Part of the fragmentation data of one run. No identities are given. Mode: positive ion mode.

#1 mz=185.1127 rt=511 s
171.0943 100; 156.0784 99; 155.0637 73; 144.0811 57; 158.1015 53; 142.0535 44; 170.0843 43; 169.0752 40; 158.0564 39; 127.0458 38

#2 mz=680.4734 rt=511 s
439.1926 100; 383.1334 81; 552.3331 72; 551.3383 71; 226.9497 52; 677.4511 48; 607.3938 47; 440.2069 40; 175.1055 39; 495.2635 39

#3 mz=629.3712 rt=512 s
629.3691 100; 627.3612 18; 497.2813 10; 626.3994 8; 473.3519 7; 75.0251 7; 560.2764 7; 347.2340 6; 441.2132 6; 579.3035 6

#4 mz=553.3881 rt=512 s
553.3860 100; 551.3589 30; 551.6329 24; 142.0512 17; 122.1011 16; 551.4172 16; 509.3646 15; 120.0817 14; 184.8886 14; 151.9584 14

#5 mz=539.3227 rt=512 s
497.2767 100; 498.2778 38; 441.2088 16; 442.2155 12; 537.3348 10; 539.3270 10; 537.3447 9; 489.8443 7; 497.9788 7; 106.0586 6

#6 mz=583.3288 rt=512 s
498.2754 100; 497.2784 96; 539.3182 33; 540.3558 29; 583.3326 26; 540.3184 20; 580.7223 20; 441.2141 20; 427.2419 19; 581.5011 18

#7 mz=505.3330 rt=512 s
505.3332 100; 503.4228 45; 502.4155 30; 184.8849 29; 197.1223 26; 256.0576 23; 502.3875 22; 143.0611 20; 331.2446 20; 159.0991 19

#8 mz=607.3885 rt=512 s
495.2599 100; 327.0756 80; 439.1975 72; 496.2730 52; 551.3347 41; 605.3958 35; 195.0988 29; 149.0398 27; 440.2087 27; 605.2894 25

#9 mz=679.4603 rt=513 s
679.4539 100; 495.2730 40; 677.4360 38; 383.1350 34; 551.3285 28; 439.2066 23; 676.4642 22; 611.5046 19; 676.5251 17; 389.2609 17

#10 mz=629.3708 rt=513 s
629.3719 100; 626.9283 9; 626.3885 7; 626.8333 6; 419.0380 5; 627.1326 5; 419.2336 5; 290.9478 5; 363.1344 5; 315.2048 5

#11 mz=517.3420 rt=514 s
307.1047 100; 363.1670 98; 251.0477 88; 308.1141 32; 158.9639 29; 364.1735 27; 515.4257 26; 175.0184 26; 515.3578 25; 252.0469 24

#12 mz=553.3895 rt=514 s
553.3890 100; 551.3517 58; 298.3409 54; 550.6281 54; 551.6367 52; 551.3624 39; 517.8273 36; 319.2354 33; 145.0921 31; 344.9094 31

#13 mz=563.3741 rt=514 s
563.3763 100; 561.3956 22; 561.8662 19; 521.3904 17; 454.0500 15; 282.2821 14; 107.0388 14; 153.0918 14; 190.9073 13; 360.3936 13

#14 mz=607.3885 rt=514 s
495.2682 100; 383.1358 58; 384.1413 50; 496.2704 48; 439.1999 43; 281.0556 43; 355.0576 43; 605.4871 42; 605.3903 36; 327.0751 34

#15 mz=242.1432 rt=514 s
186.0796 100; 171.0994 59; 138.0777 39; 197.1145 33; 211.1169 27; 95.9055 25; 167.0772 23; 169.0902 23; 240.1755 22; 132.0867 22

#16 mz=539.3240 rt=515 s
497.2769 100; 537.3380 38; 498.2729 36; 537.3912 27; 441.2114 26; 281.0554 17; 537.2939 16; 282.3114 15; 467.3438 15; 214.1554 15

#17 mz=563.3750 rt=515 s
563.3717 100; 282.2782 13; 310.3063 13; 561.5119 11; 561.3677 11; 69.0166 10; 164.1523 10; 47.9087 9; 121.9495 9; 393.1759 9

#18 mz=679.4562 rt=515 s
679.4551 100; 677.4558 45; 495.2647 41; 552.3414 36; 440.2064 31; 676.7847 30; 663.4449 28; 676.4818 28; 608.3829 27; 111.1191 26

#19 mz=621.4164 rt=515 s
621.4120 100; 619.4011 22; 168.0771 14; 619.4996 12; 173.9252 12; 158.9537 11; 162.1211 11; 455.2549 11; 109.0725 11; 165.1432 11

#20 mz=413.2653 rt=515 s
301.1421 100; 107.0820 61; 369.2088 61; 231.1581 58; 157.1047 57; 384.3175 57; 309.1630 56; 337.1429 55; 397.3372 55; 398.3354 53

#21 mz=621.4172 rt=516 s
621.4131 100; 619.4077 23; 147.1031 14; 314.0607 13; 183.9725 13; 406.3260 12; 201.8508 12; 595.8859 12; 551.2914 11; 568.3193 11

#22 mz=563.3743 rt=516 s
563.3760 100; 561.3786 47; 282.2766 45; 310.2966 30; 489.3427 25; 281.2975 24; 311.3036 24; 97.1020 23; 179.1799 22; 480.1361 21

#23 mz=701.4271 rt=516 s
646.3614 100; 645.3727 88; 701.4218 64; 647.3485 60; 646.4046 46; 117.0930 41; 226.9561 41; 697.7335 40; 572.4072 39; 327.0562 38

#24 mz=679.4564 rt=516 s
679.4558 100; 495.2622 36; 677.4511 36; 607.3959 22; 162.1312 20; 608.3768 20; 383.1400 18; 522.2704 18; 552.3574 17; 427.2341 17

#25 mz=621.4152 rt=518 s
621.4146 100; 619.4086 32; 497.2827 24; 619.5058 23; 619.3740 21; 246.0896 15; 554.2869 14; 582.2977 14; 185.8917 14; 618.4330 14

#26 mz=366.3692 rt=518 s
284.2917 100; 285.3011 24; 366.3712 17; 127.0977 14; 133.1043 11; 364.2668 11; 60.9624 11; 259.2882 11; 185.1137 10; 94.0280 10

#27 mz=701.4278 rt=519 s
701.4173 100; 433.3199 20; 439.1814 20; 699.8098 18; 108.0792 17; 171.1072 17; 474.2928 17; 681.9521 16; 699.4643 16; 415.9188 16

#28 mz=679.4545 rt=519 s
679.4555 100; 495.2621 66; 677.4247 31; 383.1366 26; 511.2563 26; 551.3212 23; 677.4687 23; 569.2975 21; 677.7693 21; 131.0684 20

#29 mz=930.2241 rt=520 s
930.2175 100; 356.0654 40; 285.0094 26; 281.0444 26; 926.9763 26; 214.9602 25; 429.1248 23; 357.0650 23; 656.6094 23; 265.9597 22

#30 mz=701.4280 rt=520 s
701.4274 100; 699.4790 14; 698.4614 11; 401.9171 9; 645.3555 9; 481.3540 8; 699.5419 8; 122.0980 8; 563.4147 8; 188.1044 8

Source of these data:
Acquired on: maXis
Preparation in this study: Stock compounds (10 mM DMSO) pooled per row into methanol, diluted to 10 µM; Kinetex C18 column, 7 min water-acetonitrile gradient with 0.1% formic acid; Bruker maXis qTOF, positive ESI, data-dependent MS/MS.
Extract: methanol
Run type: standard
Dose: 10 µM
Data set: NIH Pharmacologically Active Library
Accession: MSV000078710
